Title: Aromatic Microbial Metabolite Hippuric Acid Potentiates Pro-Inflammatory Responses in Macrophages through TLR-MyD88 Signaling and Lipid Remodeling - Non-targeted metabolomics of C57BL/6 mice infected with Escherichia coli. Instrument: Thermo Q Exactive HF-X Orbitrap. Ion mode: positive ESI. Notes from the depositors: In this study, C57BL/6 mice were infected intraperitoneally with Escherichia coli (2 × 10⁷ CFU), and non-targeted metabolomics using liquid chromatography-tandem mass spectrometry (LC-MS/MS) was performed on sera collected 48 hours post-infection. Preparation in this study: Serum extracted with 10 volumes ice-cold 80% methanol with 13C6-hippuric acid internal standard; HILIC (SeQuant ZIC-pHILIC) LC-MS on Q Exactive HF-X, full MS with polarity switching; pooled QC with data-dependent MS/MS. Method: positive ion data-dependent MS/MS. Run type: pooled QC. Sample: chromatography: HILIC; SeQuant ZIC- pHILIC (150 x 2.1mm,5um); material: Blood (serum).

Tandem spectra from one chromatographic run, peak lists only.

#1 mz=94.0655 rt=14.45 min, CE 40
strong (>30%): 94.0655
weak (<5%): 57.6636 62.3572 71.0290 72.4156

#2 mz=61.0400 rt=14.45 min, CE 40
strong (>30%): 61.0400
weak (<5%): 60.4437

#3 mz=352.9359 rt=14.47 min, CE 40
strong (>30%): 158.9612 176.9718
medium (5-30%): 98.9845

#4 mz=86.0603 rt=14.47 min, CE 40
strong (>30%): 86.0603
medium (5-30%): 69.0339

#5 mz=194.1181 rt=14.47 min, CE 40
strong (>30%): 158.9613 176.9718
medium (5-30%): 72.0810 98.9846 123.0114
weak (<5%): 59.0496 71.0730 97.0055 135.0447 147.0818 194.1156

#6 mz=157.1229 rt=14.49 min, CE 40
strong (>30%): 111.0753 115.9643
medium (5-30%): 74.9378 84.0640 96.0639 110.0716 133.9753
weak (<5%): 55.0547 58.0657 69.0702 70.0653 74.9277 75.9356 82.0528 83.0610 92.9486 93.0453 93.0701 94.0484 95.0608 97.0651 102.0918 111.1173 112.0767 113.1080 116.9622 116.9722 133.9651 140.1440

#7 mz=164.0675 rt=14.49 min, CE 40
strong (>30%): 117.0751 118.0795
medium (5-30%): 82.0140 89.0681 100.0247 102.0716 117.0828 118.0350
weak (<5%): 66.0538 87.0575 88.0599 100.0556 101.0681 102.0928 105.0337 106.0371 164.0700

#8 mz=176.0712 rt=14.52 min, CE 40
strong (>30%): 98.9845 158.9611
medium (5-30%): 176.0712
weak (<5%): 71.0687 78.9946 97.0053 130.0656 149.0238 158.0605 160.0762

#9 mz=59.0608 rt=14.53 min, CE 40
strong (>30%): 59.0608

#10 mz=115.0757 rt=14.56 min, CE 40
strong (>30%): 69.0702 70.0658 70.0736 72.0809 74.9380 80.0580 88.9321 97.0651 97.0844

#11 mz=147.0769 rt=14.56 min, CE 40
strong (>30%): 130.0291

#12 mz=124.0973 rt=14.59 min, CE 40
strong (>30%): 51.9080 67.9011 83.0606

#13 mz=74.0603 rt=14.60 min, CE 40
strong (>30%): 74.0603
weak (<5%): 56.0500

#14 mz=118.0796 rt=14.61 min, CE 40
strong (>30%): 58.0655 59.0733
medium (5-30%): 89.0681 100.0561

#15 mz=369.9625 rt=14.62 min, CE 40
strong (>30%): 158.9610 176.9718
medium (5-30%): 179.0515 227.7995 304.2252

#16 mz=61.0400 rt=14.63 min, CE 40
strong (>30%): 61.0400
weak (<5%): 53.2021 58.5918 58.9225

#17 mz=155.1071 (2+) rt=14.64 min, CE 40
strong (>30%): 110.0717
medium (5-30%): 67.0545 95.0607
weak (<5%): 55.0546 81.0700 82.0528 83.0494 83.0605 93.0450 95.0858 109.1016 111.0447 113.0600 114.0919 155.1070

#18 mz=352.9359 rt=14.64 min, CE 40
strong (>30%): 158.9612 176.9717
medium (5-30%): 98.9845

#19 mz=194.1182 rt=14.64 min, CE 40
strong (>30%): 158.9611 176.9717
medium (5-30%): 72.0810 98.9845 123.0113
weak (<5%): 59.0494 71.0731 97.0054 135.0443 147.0812 194.1156

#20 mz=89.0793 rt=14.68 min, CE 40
strong (>30%): 72.0446 89.0792
medium (5-30%): 71.0687

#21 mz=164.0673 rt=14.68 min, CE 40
strong (>30%): 100.0246 117.0750 118.0795
medium (5-30%): 82.0141 89.0681 102.0716 106.0372 117.0829 118.0351
weak (<5%): 100.0558 105.0336 158.9738

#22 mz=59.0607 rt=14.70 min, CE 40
strong (>30%): 59.0607

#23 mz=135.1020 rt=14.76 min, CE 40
strong (>30%): 73.0649

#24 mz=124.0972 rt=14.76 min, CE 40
strong (>30%): 77.0500 83.0606 112.0398 119.0598

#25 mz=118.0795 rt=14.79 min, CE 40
strong (>30%): 58.0655 59.0733
medium (5-30%): 76.9332 89.0682 100.0556
weak (<5%): 82.0067

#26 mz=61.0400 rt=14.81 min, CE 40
strong (>30%): 61.0399

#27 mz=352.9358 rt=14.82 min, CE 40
strong (>30%): 158.9611 176.9717
medium (5-30%): 98.9845

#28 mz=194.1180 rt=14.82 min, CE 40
strong (>30%): 158.9611 176.9717
medium (5-30%): 72.0810 98.9844 123.0114
weak (<5%): 71.0733 97.0051 135.0447 147.0809 194.1149

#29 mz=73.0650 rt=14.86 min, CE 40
strong (>30%): 73.0650
medium (5-30%): 55.0547

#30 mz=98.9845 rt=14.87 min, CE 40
strong (>30%): 98.9845
weak (<5%): 58.0656 82.0290 82.0654

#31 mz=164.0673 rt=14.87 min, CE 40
strong (>30%): 100.0247 117.0751 118.0796
medium (5-30%): 82.0142 89.0678 102.0713 105.0338 106.0371 117.0829 118.0351
weak (<5%): 51.0635 91.0543 119.0863 164.0699

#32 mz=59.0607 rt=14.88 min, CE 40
strong (>30%): 59.0607

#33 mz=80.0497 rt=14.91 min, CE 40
strong (>30%): 80.0497
weak (<5%): 65.0015

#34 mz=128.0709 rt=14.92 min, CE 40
strong (>30%): 82.0652 128.0712

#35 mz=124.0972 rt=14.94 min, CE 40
strong (>30%): 83.0605

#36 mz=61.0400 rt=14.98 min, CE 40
strong (>30%): 61.0399

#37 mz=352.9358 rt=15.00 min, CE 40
strong (>30%): 158.9611 176.9717
medium (5-30%): 98.9845
weak (<5%): 97.0053 352.9370

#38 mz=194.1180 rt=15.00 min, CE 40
strong (>30%): 158.9610 176.9717
medium (5-30%): 72.0810 98.9845 123.0113
weak (<5%): 71.0732 135.0446 147.0811 194.1154

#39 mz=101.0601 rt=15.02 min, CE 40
strong (>30%): 55.0547 101.0600

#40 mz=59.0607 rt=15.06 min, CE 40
strong (>30%): 59.0607
weak (<5%): 58.0654
